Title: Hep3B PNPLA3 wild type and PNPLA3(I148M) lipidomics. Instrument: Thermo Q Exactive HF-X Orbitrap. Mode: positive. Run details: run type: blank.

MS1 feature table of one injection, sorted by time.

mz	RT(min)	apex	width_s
289.1796	19.80	1.3e5	14
799.6790	19.80	1.2e5	4
225.1849	19.80	1.2e5	12
327.2013	19.80	1.1e5	19
835.6180	19.82	1.3e5	16
822.7468	19.82	1.2e5	9
686.4392	19.82	1.1e5	13
616.4630	19.82	1.0e5	13
726.6124	19.82	9.6e4	6
748.6668	19.83	1.6e5	9
293.1739	19.83	1.4e5	11
647.6240	19.83	1.3e5	8
572.4633	19.83	1.2e5	24
616.4902	19.83	1.1e5	5
408.3325	19.83	9.5e4	8
267.1952	19.85	1.5e5	7
353.2489	19.85	1.5e5	87
287.0806	19.85	1.3e5	13
508.9963	19.85	1.2e5	8
203.0591	19.85	1.1e5	17
255.1953	19.85	1.0e5	30
209.1172	19.85	9.7e4	16
719.6171	19.85	9.7e4	12
605.3873	19.85	8.8e4	7
322.2950	19.86	1.9e5	296
705.5855	19.86	1.4e5	7
288.2533	19.86	1.3e5	20
757.6939	19.86	1.2e5	8
591.5655	19.86	1.1e5	13
277.2161	19.88	1.8e5	38
647.6463	19.88	1.7e5	28
443.3345	19.88	1.5e5	28
492.3669	19.88	1.3e5	10
259.2056	19.88	1.2e5	11
660.5164	19.88	1.1e5	10
451.4512	19.88	1.1e5	13
940.8509	19.89	1.5e5	48
833.2408	19.89	1.4e5	6
663.6095	19.89	1.1e5	14
425.2873	19.89	1.0e5	28
389.2508	19.89	1.0e5	20
338.2173	19.89	9.6e4	9
291.2724	19.89	9.5e4	10
229.1048	19.89	8.8e4	4
234.2063	19.91	1.9e5	226
266.1384	19.91	1.6e5	8
235.1007	19.91	1.2e5	11
439.2307	19.91	1.1e5	12
213.1849	19.91	1.0e5	23
270.2791	19.91	9.2e4	17
294.2426	19.92	1.5e5	143
797.6881	19.92	1.3e5	14
722.5885	19.92	1.0e5	17
302.7919	19.92	1.0e5	16
680.5784	19.92	9.9e4	9
251.1490	19.92	9.8e4	5
651.5724	19.94	1.3e5	10
216.1595	19.94	1.1e5	15
416.3732	19.94	8.5e4	15
223.1692	19.95	1.6e5	54
815.7791	19.95	1.3e5	25
564.3588	19.95	1.1e5	17
635.5773	19.97	1.9e5	21
965.8635	19.97	1.7e5	63
568.4802	19.97	1.5e5	17
452.3583	19.97	1.1e5	9
316.2481	19.97	1.1e5	13
421.2006	19.97	1.1e5	15
299.2215	19.97	9.6e4	12
330.3002	19.98	1.4e5	23
225.1848	19.98	1.3e5	13
834.7552	20.00	1.5e5	15
701.5611	20.00	1.1e5	8
289.1796	20.01	1.3e5	21
616.4898	20.01	1.2e5	12
213.1483	20.01	1.2e5	65
287.1467	20.01	1.2e5	7
496.3853	20.01	9.2e4	5
271.1902	20.01	8.4e4	6
983.8141	20.03	1.1e5	10
707.0812	20.04	1.4e5	29
432.2378	20.04	1.3e5	28
999.8739	20.04	1.2e5	38
259.2057	20.04	1.2e5	5
312.9881	20.04	1.2e5	39
567.5733	20.04	1.1e5	35
642.6007	20.04	1.0e5	7
353.1358	20.04	1.0e5	16
421.3506	20.04	9.8e4	5
207.1589	20.04	9.5e4	6
224.1855	20.04	9.0e4	4
266.1729	20.04	8.9e4	8
505.5100	20.06	1.5e5	87
260.1854	20.06	1.1e5	9
319.2841	20.06	1.1e5	6
267.1584	20.06	1.0e5	7
401.3527	20.06	9.8e4	16
225.1960	20.06	9.1e4	9
358.2952	20.06	8.8e4	7
809.7412	20.07	1.7e5	15
835.7567	20.07	1.5e5	14
244.1543	20.07	1.5e5	27
696.2208	20.07	1.3e5	6
1041.9286	20.07	1.2e5	29
520.3327	20.07	1.2e5	33
1120.9668	20.07	1.1e5	4
266.1385	20.07	1.1e5	7
680.5774	20.07	8.7e4	9
463.3538	20.09	1.6e5	9
775.6740	20.09	1.3e5	28
273.0620	20.09	1.1e5	10
291.2527	20.10	1.3e5	8
762.6993	20.10	1.1e5	17
271.1692	20.10	1.1e5	23
307.2247	20.12	1.7e5	74
272.2219	20.12	1.2e5	14
326.2536	20.12	1.0e5	15
734.6404	20.12	9.3e4	6
457.2723	20.12	9.0e4	6
377.3256	20.13	1.3e5	14
725.5181	20.13	1.2e5	11
272.2583	20.13	1.2e5	6
505.0439	20.13	1.0e5	10
251.1489	20.13	9.5e4	9
386.1960	20.14	1.5e5	63
293.1739	20.14	1.3e5	10
287.1254	20.14	1.1e5	10
336.3257	20.14	1.1e5	14
671.6353	20.14	1.0e5	8
804.7178	20.14	9.7e4	10
290.1345	20.14	8.8e4	8
784.7278	20.16	1.2e5	13
369.3110	20.16	1.1e5	11
535.5030	20.16	9.5e4	7
554.1757	20.16	9.3e4	11
313.2366	20.17	1.4e5	45
673.6954	20.17	1.3e5	13
305.2684	20.17	1.3e5	51
352.3208	20.17	1.3e5	8
401.3242	20.17	1.2e5	6
268.1755	20.17	1.0e5	4
761.6484	20.19	1.2e5	26
758.2219	20.19	1.2e5	5
736.7537	20.19	1.2e5	5
1007.9425	20.19	1.2e5	6
311.2207	20.19	9.7e4	8
416.3735	20.19	8.2e4	5
263.1165	20.20	8.5e4	7
309.2044	20.22	1.6e5	26
645.6634	20.22	1.6e5	72
748.6666	20.22	1.5e5	17
314.1466	20.22	1.4e5	23
353.2299	20.22	1.2e5	30
591.5648	20.22	1.2e5	16
439.2306	20.22	1.2e5	37
816.7177	20.23	1.5e5	6
288.2532	20.23	1.4e5	40
267.1950	20.23	1.2e5	28
311.2944	20.23	1.2e5	7
270.2427	20.23	1.1e5	25
423.4193	20.23	1.0e5	6
330.3002	20.26	1.6e5	66
261.0657	20.26	1.6e5	326
212.1435	20.26	1.4e5	72
321.2403	20.26	1.3e5	18
681.6854	20.26	1.2e5	7
1296.1990	20.26	1.1e5	4
253.2161	20.26	1.0e5	14
704.5434	20.26	8.9e4	6
361.2219	20.26	8.2e4	9
757.6932	20.28	1.4e5	18
616.4907	20.28	1.4e5	4
327.2014	20.28	1.0e5	7
827.7093	20.29	1.7e5	10
1043.9470	20.29	1.4e5	10
216.1594	20.29	1.3e5	23
551.5038	20.29	1.3e5	5
496.3848	20.29	1.2e5	12
407.3330	20.29	9.9e4	11
395.3555	20.31	1.7e5	188
717.6692	20.31	1.3e5	140
247.1045	20.31	1.3e5	14
558.4211	20.31	1.2e5	17
425.2872	20.31	1.2e5	10
539.5418	20.31	1.1e5	10
689.6382	20.31	1.1e5	5
443.3353	20.31	1.1e5	8
762.6991	20.31	1.1e5	7
322.2718	20.31	1.0e5	24
970.8894	20.31	1.0e5	12
255.2318	20.32	1.5e5	25
231.1591	20.32	1.3e5	61
225.1849	20.32	1.1e5	12
696.2196	20.34	1.5e5	18
430.9136	20.34	1.4e5	25
833.2402	20.34	1.2e5	15
225.1484	20.34	1.1e5	11
302.7909	20.34	9.6e4	10
878.6410	20.35	1.5e5	29
759.5228	20.35	1.2e5	18
